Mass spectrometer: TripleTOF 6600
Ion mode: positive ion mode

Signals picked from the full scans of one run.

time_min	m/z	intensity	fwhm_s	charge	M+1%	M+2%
4.91	877.427	5.4e4	4	2	81	-
4.91	448.704	4.1e4	4	2	43	-
4.91	523.284	3.9e4	4	2	51	-
4.91	448.955	3.1e4	4	-	-	-
4.91	452.697	2.4e4	4	2	41	-
4.91	592.613	1.9e4	4	3	87	-
4.91	452.948	1.6e4	4	2	28	-
4.91	444.711	1.5e4	4	-	-	-
4.91	445.209	1.4e4	4	2	31	-
4.91	452.445	1.4e4	4	1	33	10
4.91	603.259	1.3e4	4	3	66	-
4.91	444.961	1.2e4	4	2	77	-
4.91	359.165	1.1e4	4	-	-	-
4.93	661.349	4.3e4	3	1	31	7
4.93	331.179	3.4e4	3	2	33	-
4.93	350.152	2.8e4	3	2	31	-
4.93	322.173	1.6e4	3	2	33	-
4.94	911.084	1.0e5	4	1	18	-
4.94	911.419	7.1e4	4	1	11	-
4.94	683.565	6.0e4	5	2	45	-
4.96	910.750	1.7e5	3	1	23	2
4.96	683.314	1.1e5	3	2	46	-
4.96	692.799	2.6e4	3	2	73	-
4.96	693.050	2.5e4	5	1	11	-
4.96	689.058	1.9e4	3	2	69	-
4.96	688.807	1.9e4	3	2	93	-
4.96	696.793	1.9e4	3	2	64	-
4.96	697.043	1.6e4	3	2	45	-
4.96	554.641	1.6e4	4	-	-	-
4.96	554.441	1.6e4	3	1	11	-
4.96	554.842	1.1e4	3	-	-	-
4.96	696.541	1.0e4	3	-	-	-
5.00	312.192	7.1e4	3	2	32	-
5.02	237.102	3.7e4	3	2	25	-
5.02	342.154	1.3e4	3	1	22	-
5.02	473.194	1.2e4	3	1	27	8
5.04	379.549	1.8e5	3	3	49	-
5.04	329.148	2.6e4	4	1	20	-
5.04	568.817	2.3e4	4	2	59	-
5.08	639.304	4.8e4	3	2	56	-
5.08	586.792	2.9e4	3	2	56	-
5.08	426.538	1.0e4	3	3	61	-
5.09	469.209	2.4e4	3	1	24	8
5.12	422.919	1.1e5	4	3	58	-
5.12	406.190	3.6e4	4	2	41	-
5.12	633.872	1.1e4	4	2	68	-
5.14	512.239	1.1e4	4	2	51	-
5.15	419.250	1.1e5	3	1	3	-
5.15	419.501	5.7e4	4	1	2	-
5.15	558.663	3.7e4	3	3	79	-
5.15	419.751	2.3e4	5	-	-	-
5.16	410.718	1.7e4	4	2	42	-
5.18	394.729	5.5e4	4	2	37	-
5.19	245.186	1.2e5	3	1	12	1
5.19	478.270	1.5e4	4	3	71	-
5.22	443.191	1.5e5	3	1	23	4
5.25	868.050	6.5e4	4	1	25	2
5.25	868.385	4.7e4	4	1	16	-
5.25	868.719	3.0e4	4	1	11	-
5.25	661.026	1.4e4	4	1	9	-
5.25	660.775	1.3e4	4	2	70	-
5.25	651.539	1.1e4	4	-	-	-
5.25	651.289	1.1e4	4	2	73	-
5.27	479.216	1.9e5	4	1	20	7
5.29	666.311	8.5e4	3	1	28	9
5.29	333.660	6.1e4	3	2	28	-
5.29	560.302	5.0e4	4	1	25	5
5.29	352.633	2.0e4	3	2	31	-
5.29	517.258	1.1e4	3	1	22	6
5.30	299.628	1.5e4	4	2	29	-
5.36	633.311	8.8e4	3	2	53	-
5.36	422.542	1.4e4	3	3	63	-
5.36	446.258	1.2e4	4	1	22	4
5.44	462.240	1.2e5	3	2	42	-
5.45	401.718	2.5e4	4	2	41	-
5.45	477.231	1.6e4	5	1	27	-
5.48	389.248	2.9e4	4	1	21	-
5.48	312.155	1.3e4	4	1	15	-
5.48	479.246	1.2e4	4	1	25	-
5.50	419.755	1.3e6	4	2	35	-
5.50	599.349	3.2e5	4	1	29	5
5.50	423.762	2.7e5	4	2	34	-
5.50	327.694	1.1e5	4	2	35	-
5.50	654.379	8.5e4	4	1	34	8
5.50	300.178	4.9e4	4	2	31	-
5.50	838.498	3.6e4	4	1	46	12
5.50	331.700	2.6e4	4	2	26	-
5.50	185.127	2.0e4	4	1	10	-
5.50	319.151	1.9e4	4	2	30	-
5.50	662.391	1.7e4	4	1	27	-
5.50	425.239	1.7e4	4	-	-	-
5.50	423.259	1.6e4	4	-	-	-
5.50	438.727	1.5e4	4	2	45	-
5.50	534.309	1.4e4	4	1	28	-
5.50	288.201	1.4e4	4	1	15	-
5.50	175.117	1.4e4	4	1	8	-
5.51	713.827	1.0e5	4	2	71	-
5.51	292.821	2.8e4	4	3	43	-
5.51	430.743	2.3e4	4	2	51	-
5.51	476.221	1.6e4	4	3	75	-
